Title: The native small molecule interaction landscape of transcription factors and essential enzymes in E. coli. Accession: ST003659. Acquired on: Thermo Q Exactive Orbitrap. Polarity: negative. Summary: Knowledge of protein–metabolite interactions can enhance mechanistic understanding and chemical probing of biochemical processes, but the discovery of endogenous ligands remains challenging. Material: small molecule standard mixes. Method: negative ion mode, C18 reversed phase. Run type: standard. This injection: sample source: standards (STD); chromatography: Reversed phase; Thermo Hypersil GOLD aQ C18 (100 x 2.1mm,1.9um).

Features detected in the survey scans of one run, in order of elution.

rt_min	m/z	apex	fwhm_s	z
7.38	367.358	5.4e5	15	1
7.38	581.514	1.2e5	18	-
7.43	507.477	9.6e5	14	1
7.43	397.332	2.5e5	18	1
7.48	577.519	1.5e5	14	-
7.51	311.295	1.8e6	12	1
7.56	381.373	4.6e5	18	1
7.56	337.311	1.4e5	10	-
7.60	521.493	2.0e5	16	1
7.66	420.909	2.6e5	183	-
7.69	637.589	3.1e5	18	1
7.69	329.305	1.3e5	70	-
7.74	627.559	1.2e5	21	1
7.79	327.308	4.0e6	71	1
7.81	395.389	1.5e5	29	-
7.87	549.524	5.8e5	21	1
7.87	409.404	3.6e5	23	1
7.90	312.290	1.4e5	4	-
7.97	488.897	1.3e5	170	-
7.98	425.363	1.7e5	23	-
8.06	339.326	5.6e5	14	1
8.10	442.905	1.5e5	155	-
8.11	423.420	3.0e5	28	-
8.11	308.962	2.4e5	144	-
8.13	563.540	1.3e5	24	-
8.18	752.570	1.6e5	126	-
8.32	751.568	2.6e5	151	-
8.39	353.342	2.7e5	24	1
8.39	843.559	1.7e5	120	1
8.43	591.571	3.2e5	26	-
8.48	592.574	1.4e5	26	-
8.53	451.451	2.5e5	31	-
8.61	753.569	1.4e5	145	-
8.74	367.357	6.5e5	23	1
8.76	581.526	4.6e5	8	1
8.76	827.589	2.6e5	7	1
8.76	817.560	1.4e5	5	-
8.76	571.497	1.3e5	6	-
8.82	465.467	2.1e5	41	-
8.95	831.576	2.8e5	8	1
8.97	841.605	5.3e5	7	1
9.01	716.593	1.4e5	100	-
9.06	381.373	2.6e5	34	1
9.09	633.618	1.9e5	31	-
9.48	493.498	1.4e5	45	-
9.54	599.528	1.9e5	8	-
9.55	609.557	7.7e5	9	1
